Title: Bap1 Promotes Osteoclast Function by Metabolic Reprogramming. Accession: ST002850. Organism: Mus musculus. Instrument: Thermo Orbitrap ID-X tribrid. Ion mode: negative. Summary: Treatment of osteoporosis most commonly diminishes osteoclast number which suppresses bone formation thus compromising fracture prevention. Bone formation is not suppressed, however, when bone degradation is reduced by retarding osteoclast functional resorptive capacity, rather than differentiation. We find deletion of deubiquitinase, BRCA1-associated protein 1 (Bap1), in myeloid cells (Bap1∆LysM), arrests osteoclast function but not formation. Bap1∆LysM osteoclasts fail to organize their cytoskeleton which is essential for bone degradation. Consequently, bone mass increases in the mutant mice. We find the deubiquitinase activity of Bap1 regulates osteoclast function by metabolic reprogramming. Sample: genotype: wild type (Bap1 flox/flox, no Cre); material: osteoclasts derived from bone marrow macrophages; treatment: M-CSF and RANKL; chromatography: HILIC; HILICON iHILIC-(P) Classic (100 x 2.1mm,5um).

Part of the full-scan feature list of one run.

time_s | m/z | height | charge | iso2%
266 | 474.222 | 2.3e3 | - | -
266 | 116.959 | 2.2e3 | - | -
266 | 138.988 | 2.1e3 | - | -
266 | 197.958 | 1.9e3 | - | -
266 | 275.935 | 1.8e3 | - | -
268 | 431.099 | 3.5e4 | - | -
268 | 139.984 | 3.3e4 | - | -
268 | 202.083 | 3.1e4 | - | -
268 | 91.030 | 3.0e4 | - | -
268 | 123.902 | 2.8e4 | - | -
268 | 96.970 | 2.8e4 | - | -
268 | 94.981 | 2.6e4 | - | -
268 | 96.977 | 2.0e4 | - | -
268 | 126.905 | 1.8e4 | - | -
268 | 303.131 | 1.3e4 | - | -
268 | 97.041 | 9.7e3 | - | -
268 | 194.906 | 8.0e3 | - | -
268 | 458.299 | 7.0e3 | - | -
268 | 188.068 | 6.2e3 | - | -
268 | 299.136 | 6.1e3 | - | -
268 | 472.278 | 5.5e3 | - | -
268 | 162.045 | 4.3e3 | - | -
268 | 99.045 | 4.0e3 | - | -
268 | 486.293 | 3.8e3 | - | -
268 | 319.126 | 3.1e3 | - | -
268 | 253.087 | 2.9e3 | - | -
268 | 455.230 | 2.6e3 | - | -
268 | 129.030 | 2.5e3 | - | -
268 | 299.025 | 2.5e3 | - | -
268 | 228.205 | 2.5e3 | - | -
268 | 145.041 | 2.4e3 | - | -
268 | 360.152 | 2.1e3 | - | -
268 | 129.092 | 1.9e3 | - | -
268 | 118.992 | 1.9e3 | - | -
268 | 128.072 | 1.5e3 | - | -
270 | 304.034 | 1.7e4 | - | -
270 | 386.114 | 1.4e4 | - | -
270 | 369.087 | 7.0e3 | - | -
270 | 196.054 | 5.0e3 | - | -
270 | 676.863 | 4.8e3 | - | -
270 | 512.758 | 4.6e3 | - | -
270 | 118.030 | 3.7e3 | - | -
270 | 155.071 | 3.2e3 | - | -
270 | 137.940 | 3.0e3 | - | -
270 | 181.029 | 3.0e3 | - | -
270 | 146.082 | 2.9e3 | - | -
270 | 115.076 | 2.3e3 | - | -
270 | 79.030 | 1.8e3 | - | -
270 | 156.030 | 1.8e3 | - | -
270 | 185.155 | 1.7e3 | - | -
270 | 325.097 | 1.5e3 | - | -
271 | 93.009 | 3.5e4 | - | -
271 | 131.046 | 2.8e4 | - | -
271 | 130.931 | 2.3e4 | - | -
271 | 147.030 | 1.3e4 | - | -
271 | 132.929 | 1.0e4 | - | -
271 | 357.226 | 8.2e3 | - | -
271 | 135.945 | 8.0e3 | - | -
271 | 277.086 | 5.2e3 | - | -
271 | 174.957 | 4.7e3 | - | -
271 | 196.074 | 4.0e3 | - | -
271 | 157.098 | 3.1e3 | - | -
271 | 375.207 | 2.5e3 | - | -
271 | 472.216 | 2.1e3 | - | -
271 | 241.108 | 1.9e3 | - | -
273 | 712.385 | 1.8e4 | 2 | -
273 | 268.105 | 1.3e4 | - | -
273 | 340.045 | 9.3e3 | - | -
273 | 466.133 | 7.0e3 | - | -
273 | 267.025 | 6.1e3 | - | -
273 | 245.051 | 5.6e3 | - | -
273 | 152.996 | 4.6e3 | - | -
273 | 349.017 | 4.5e3 | - | -
273 | 713.379 | 3.8e3 | - | -
273 | 419.008 | 2.7e3 | - | -
273 | 426.995 | 2.7e3 | - | -
273 | 169.519 | 2.7e3 | - | -
273 | 429.199 | 2.6e3 | - | -
273 | 217.072 | 2.0e3 | - | -
273 | 179.997 | 2.0e3 | - | -
273 | 77.970 | 1.7e3 | - | -
273 | 141.067 | 1.6e3 | - | -
273 | 87.020 | 1.5e3 | - | -
275 | 100.986 | 9.3e3 | - | -
275 | 705.372 | 7.4e3 | 2 | -
275 | 289.115 | 4.1e3 | - | -
275 | 127.040 | 3.1e3 | - | -
275 | 204.034 | 2.7e3 | - | -
277 | 306.077 | 1.3e4 | - | -
277 | 172.958 | 1.0e4 | - | -
277 | 269.014 | 8.1e3 | - | -
277 | 152.535 | 5.3e3 | - | -
277 | 400.256 | 4.7e3 | - | -
277 | 257.055 | 4.5e3 | - | -
277 | 141.021 | 3.6e3 | - | -
277 | 117.069 | 3.5e3 | - | -
277 | 346.991 | 3.2e3 | - | -
277 | 193.072 | 2.9e3 | - | -
277 | 553.348 | 2.8e3 | - | -
277 | 117.046 | 2.1e3 | - | -
277 | 516.232 | 2.0e3 | - | -
277 | 469.914 | 1.8e3 | - | -
279 | 131.035 | 2.8e4 | - | -
279 | 740.895 | 2.5e4 | 2 | -
279 | 712.376 | 7.4e3 | 1 | -
279 | 235.954 | 5.5e3 | - | -
279 | 329.220 | 5.4e3 | - | -
279 | 421.245 | 3.8e3 | - | -
279 | 449.253 | 2.8e3 | - | -
279 | 154.062 | 2.7e3 | - | -
279 | 339.142 | 2.4e3 | - | -
279 | 585.344 | 2.1e3 | - | -
279 | 258.921 | 2.0e3 | - | -
279 | 148.052 | 1.8e3 | - | -
280 | 93.009 | 3.4e4 | - | -
280 | 95.980 | 2.7e4 | - | -
280 | 74.025 | 1.7e4 | - | -
280 | 273.121 | 1.5e4 | - | -
280 | 211.001 | 1.2e4 | - | -
280 | 391.210 | 1.2e4 | - | -
280 | 154.947 | 1.2e4 | - | -
280 | 411.189 | 7.9e3 | - | -
280 | 219.099 | 6.6e3 | - | -
280 | 188.068 | 6.5e3 | - | -
280 | 421.722 | 5.3e3 | - | -
280 | 286.177 | 3.7e3 | - | -
280 | 216.063 | 2.8e3 | - | -
280 | 104.035 | 2.0e3 | - | -
280 | 83.014 | 1.9e3 | - | -
282 | 114.936 | 2.5e4 | - | -
282 | 242.080 | 2.1e4 | - | -
282 | 740.886 | 1.4e4 | 2 | -
282 | 259.105 | 7.7e3 | - | -
282 | 422.684 | 6.0e3 | 2 | -
282 | 497.211 | 4.8e3 | - | -
282 | 371.241 | 4.0e3 | - | -
282 | 145.062 | 3.8e3 | - | -
282 | 846.366 | 3.2e3 | - | -
282 | 263.071 | 2.2e3 | - | -
284 | 217.030 | 7.4e3 | - | -
284 | 288.120 | 7.0e3 | - | -
284 | 846.381 | 4.6e3 | - | -
284 | 553.263 | 2.9e3 | - | -
284 | 515.322 | 2.2e3 | - | -
286 | 93.009 | 3.5e4 | - | -
286 | 123.902 | 2.8e4 | - | -
286 | 215.033 | 2.1e4 | - | -
286 | 88.040 | 2.0e4 | - | -
286 | 242.052 | 1.9e4 | - | -
286 | 113.024 | 1.3e4 | - | -
286 | 161.045 | 1.2e4 | - | -
286 | 367.105 | 9.9e3 | - | -
286 | 343.235 | 9.5e3 | - | -
286 | 283.030 | 7.4e3 | - | -
286 | 361.007 | 6.7e3 | - | -
286 | 420.145 | 4.9e3 | - | -
286 | 101.061 | 3.5e3 | - | -
286 | 132.057 | 2.7e3 | - | -
286 | 88.988 | 2.5e3 | - | -
286 | 248.089 | 2.4e3 | - | -
286 | 454.303 | 2.2e3 | - | -
286 | 527.333 | 1.9e3 | - | -
287 | 179.056 | 3.5e4 | - | -
287 | 784.145 | 2.1e4 | - | -
287 | 143.035 | 1.4e4 | - | -
287 | 71.014 | 9.5e3 | - | -
287 | 392.073 | 6.4e3 | - | -
287 | 190.018 | 5.5e3 | - | -
287 | 414.273 | 4.7e3 | - | -
287 | 444.283 | 4.2e3 | - | -
287 | 482.064 | 3.8e3 | - | -
287 | 124.052 | 2.6e3 | - | -
287 | 222.062 | 2.2e3 | - | -
287 | 117.928 | 2.1e3 | - | -
287 | 363.204 | 2.0e3 | - | -
289 | 391.571 | 2.7e4 | - | -
289 | 101.024 | 2.6e4 | - | -
289 | 176.056 | 2.5e4 | - | -
289 | 341.146 | 1.8e4 | - | -
289 | 784.153 | 1.7e4 | - | -
289 | 150.042 | 9.3e3 | - | -
289 | 158.046 | 8.5e3 | - | -
289 | 92.022 | 6.6e3 | - | -
289 | 804.402 | 6.4e3 | - | -
289 | 474.221 | 5.8e3 | - | -
289 | 428.289 | 5.4e3 | - | -
289 | 485.310 | 5.1e3 | - | -
289 | 174.957 | 4.9e3 | - | -
289 | 472.289 | 4.8e3 | - | -
289 | 146.025 | 3.9e3 | - | -
289 | 211.084 | 3.4e3 | - | -
289 | 490.051 | 3.3e3 | - | -
289 | 237.092 | 3.2e3 | - | -
289 | 133.041 | 2.8e3 | - | -
289 | 199.134 | 1.9e3 | - | -
289 | 158.036 | 1.7e3 | - | -
291 | 103.004 | 2.1e4 | - | -
291 | 529.189 | 1.6e4 | - | -
291 | 119.035 | 1.5e4 | - | -
291 | 304.067 | 1.3e4 | - | -
291 | 404.142 | 9.0e3 | - | -
291 | 220.083 | 7.8e3 | - | -
291 | 874.275 | 7.3e3 | - | -
291 | 412.073 | 7.1e3 | - | -
291 | 440.129 | 6.5e3 | - | -
291 | 246.118 | 5.9e3 | - | -
291 | 257.240 | 4.1e3 | - | -
291 | 81.046 | 4.0e3 | - | -
291 | 270.102 | 3.9e3 | - | -
291 | 205.072 | 3.6e3 | - | -
291 | 214.833 | 3.4e3 | - | -
291 | 236.607 | 3.3e3 | - | -
291 | 493.172 | 3.2e3 | - | -
291 | 554.220 | 2.2e3 | - | -
293 | 155.002 | 4.1e4 | - | -
293 | 123.902 | 3.3e4 | - | -
293 | 93.009 | 3.2e4 | - | -
293 | 91.030 | 2.9e4 | - | -
293 | 170.046 | 2.4e4 | - | -
293 | 394.170 | 9.6e3 | 2 | -
293 | 325.090 | 8.7e3 | - | -
293 | 900.289 | 8.1e3 | - | -
293 | 318.149 | 7.9e3 | - | -
293 | 253.218 | 7.9e3 | - | -
293 | 70.522 | 7.1e3 | - | -
293 | 96.985 | 5.8e3 | - | -
293 | 127.897 | 5.7e3 | - | -
293 | 82.030 | 5.4e3 | - | -
293 | 519.186 | 4.9e3 | - | -
293 | 613.173 | 4.7e3 | - | -
293 | 141.020 | 4.7e3 | - | -
293 | 70.521 | 4.1e3 | - | -
293 | 84.009 | 4.0e3 | - | -
293 | 157.087 | 3.9e3 | - | -
293 | 299.202 | 3.8e3 | - | -
293 | 94.030 | 3.6e3 | - | -
293 | 160.949 | 3.3e3 | - | -
293 | 68.690 | 2.7e3 | - | -
293 | 387.225 | 2.2e3 | - | -
293 | 77.970 | 2.2e3 | - | -
293 | 108.020 | 2.0e3 | - | -
294 | 103.004 | 3.1e4 | - | -
294 | 308.109 | 2.8e4 | - | -
294 | 309.097 | 2.5e4 | - | -
294 | 100.040 | 9.7e3 | - | -
294 | 148.040 | 9.6e3 | - | -
294 | 308.082 | 8.8e3 | - | -
294 | 68.580 | 8.5e3 | - | -
294 | 567.278 | 7.1e3 | - | -
294 | 308.118 | 6.5e3 | - | -
294 | 408.024 | 6.0e3 | - | -
294 | 589.207 | 5.9e3 | - | -
294 | 185.082 | 5.3e3 | - | -
294 | 110.025 | 5.2e3 | - | -
294 | 164.035 | 4.5e3 | - | -
294 | 143.108 | 4.4e3 | - | -
294 | 245.093 | 3.8e3 | - | -
294 | 210.038 | 3.3e3 | - | -
294 | 320.058 | 2.9e3 | - | -
294 | 174.986 | 2.6e3 | - | -
294 | 202.079 | 1.7e3 | - | -
296 | 76.970 | 3.5e4 | - | -
296 | 98.025 | 2.6e4 | - | -
296 | 344.075 | 2.5e4 | - | -
296 | 330.080 | 2.4e4 | - | -
296 | 281.249 | 1.6e4 | 1 | -
296 | 68.579 | 1.5e4 | - | -
296 | 320.173 | 1.5e4 | - | -
296 | 121.041 | 1.3e4 | - | -
296 | 98.061 | 1.3e4 | - | -
296 | 625.192 | 1.3e4 | - | -
296 | 125.899 | 1.1e4 | - | -
296 | 218.078 | 1.1e4 | - | -
296 | 77.025 | 1.1e4 | - | -
296 | 115.051 | 1.0e4 | - | -
296 | 318.061 | 1.0e4 | - | -
296 | 77.025 | 8.3e3 | - | -
296 | 487.289 | 7.5e3 | - | -
296 | 334.095 | 7.4e3 | - | -
296 | 269.249 | 6.8e3 | - | -
296 | 68.578 | 5.7e3 | - | -
296 | 136.040 | 5.7e3 | - | -
296 | 205.160 | 5.5e3 | - | -
296 | 297.244 | 4.9e3 | - | -
296 | 239.140 | 4.3e3 | - | -
296 | 243.124 | 4.1e3 | - | -
296 | 150.056 | 3.9e3 | - | -
296 | 168.078 | 3.8e3 | - | -
296 | 140.035 | 3.4e3 | - | -
296 | 68.691 | 3.2e3 | - | -
296 | 133.016 | 2.9e3 | - | -
296 | 160.061 | 2.8e3 | - | -
296 | 227.165 | 2.8e3 | - | -
296 | 346.054 | 2.3e3 | - | -
296 | 142.041 | 2.1e3 | - | -
296 | 161.082 | 2.0e3 | - | -
296 | 133.052 | 1.9e3 | - | -
296 | 156.999 | 1.9e3 | - | -
298 | 134.047 | 3.9e4 | - | -
298 | 308.088 | 3.9e4 | 1 | -
298 | 486.713 | 3.8e4 | 2 | -
298 | 134.895 | 1.5e4 | - | -
298 | 125.900 | 1.3e4 | - | -
298 | 599.195 | 1.2e4 | - | -
298 | 279.233 | 9.4e3 | 1 | -
298 | 503.267 | 8.4e3 | - | -
298 | 269.213 | 8.2e3 | - | -
298 | 127.015 | 7.4e3 | - | -
298 | 371.094 | 6.7e3 | - | -
298 | 285.643 | 6.6e3 | - | -
298 | 241.218 | 6.2e3 | - | -
298 | 77.014 | 5.9e3 | - | -
298 | 152.002 | 5.9e3 | - | -
298 | 346.072 | 5.5e3 | - | -
298 | 86.025 | 4.9e3 | - | -
298 | 387.236 | 4.7e3 | - | -
298 | 126.056 | 3.6e3 | - | -
298 | 149.047 | 3.1e3 | - | -
298 | 624.195 | 2.9e3 | - | -
298 | 199.098 | 2.6e3 | - | -
298 | 248.974 | 2.6e3 | - | -
298 | 541.301 | 2.2e3 | - | -
298 | 243.099 | 2.0e3 | - | -
299 | 629.291 | 6.2e3 | - | -
299 | 159.066 | 5.5e3 | - | -
299 | 572.294 | 5.1e3 | - | -
299 | 141.021 | 4.6e3 | - | -
299 | 246.017 | 3.3e3 | - | -
299 | 561.265 | 2.8e3 | - | -
299 | 166.051 | 2.7e3 | - | -
301 | 394.077 | 3.6e4 | - | -
301 | 116.072 | 3.5e4 | - | -
301 | 420.510 | 1.3e4 | 3 | -
301 | 357.225 | 9.6e3 | - | -
301 | 612.369 | 7.9e3 | - | -
301 | 74.991 | 4.8e3 | - | -
301 | 444.037 | 4.3e3 | - | -
301 | 347.103 | 3.4e3 | - | -
301 | 631.770 | 3.0e3 | - | -
301 | 110.036 | 2.6e3 | - | -
303 | 76.970 | 3.3e4 | - | -
303 | 181.070 | 2.9e4 | - | -
303 | 222.098 | 2.2e4 | - | -
303 | 116.928 | 2.0e4 | - | -
303 | 532.083 | 1.7e4 | - | -
303 | 402.081 | 1.3e4 | - | -
303 | 612.375 | 1.2e4 | - | -
303 | 329.219 | 1.1e4 | - | -
303 | 110.982 | 1.1e4 | - | -
303 | 458.262 | 9.3e3 | - | -
303 | 292.060 | 8.3e3 | - | -
303 | 332.146 | 7.3e3 | - | -
303 | 119.050 | 6.4e3 | - | -
303 | 93.035 | 5.8e3 | - | -
303 | 110.979 | 4.5e3 | - | -
303 | 99.926 | 4.1e3 | - | -
303 | 259.105 | 3.5e3 | - | -
303 | 117.929 | 2.8e3 | - | -
303 | 203.104 | 2.8e3 | - | -
303 | 185.118 | 2.3e3 | - | -
303 | 150.978 | 2.2e3 | - | -
303 | 107.050 | 2.2e3 | - | -
303 | 228.627 | 1.6e3 | - | -
305 | 181.072 | 3.2e4 | - | -
305 | 272.091 | 2.3e4 | - | -
305 | 110.990 | 1.3e4 | - | -
305 | 415.230 | 1.1e4 | 1 | -
305 | 322.073 | 1.0e4 | - | -
305 | 187.109 | 8.4e3 | - | -
305 | 293.065 | 7.9e3 | - | -
305 | 384.082 | 7.4e3 | - | -
305 | 163.040 | 6.9e3 | - | -
305 | 231.099 | 6.9e3 | - | -
305 | 173.981 | 5.8e3 | - | -
305 | 335.974 | 5.5e3 | - | -
305 | 110.980 | 5.3e3 | - | -
305 | 377.926 | 4.8e3 | - | -
305 | 259.094 | 4.6e3 | - | -
305 | 110.976 | 4.4e3 | - | -
305 | 172.941 | 3.2e3 | - | -
305 | 243.104 | 2.8e3 | - | -
305 | 378.932 | 2.8e3 | - | -
305 | 100.004 | 2.8e3 | - | -
305 | 156.936 | 2.6e3 | - | -
305 | 110.956 | 2.5e3 | - | -
305 | 78.954 | 2.1e3 | - | -
306 | 496.074 | 1.1e4 | - | -
306 | 110.991 | 6.7e3 | - | -
306 | 488.220 | 4.1e3 | - | -
306 | 608.071 | 3.9e3 | - | -
306 | 110.949 | 2.4e3 | - | -
306 | 208.962 | 2.2e3 | - | -
306 | 111.336 | 2.1e3 | - | -
306 | 472.908 | 2.0e3 | - | -
306 | 441.212 | 1.9e3 | - | -
306 | 391.210 | 1.8e3 | - | -
308 | 196.895 | 3.8e4 | - | -
308 | 188.963 | 2.8e4 | - | -
308 | 415.233 | 1.4e4 | 1 | -
308 | 78.961 | 1.3e4 | - | -
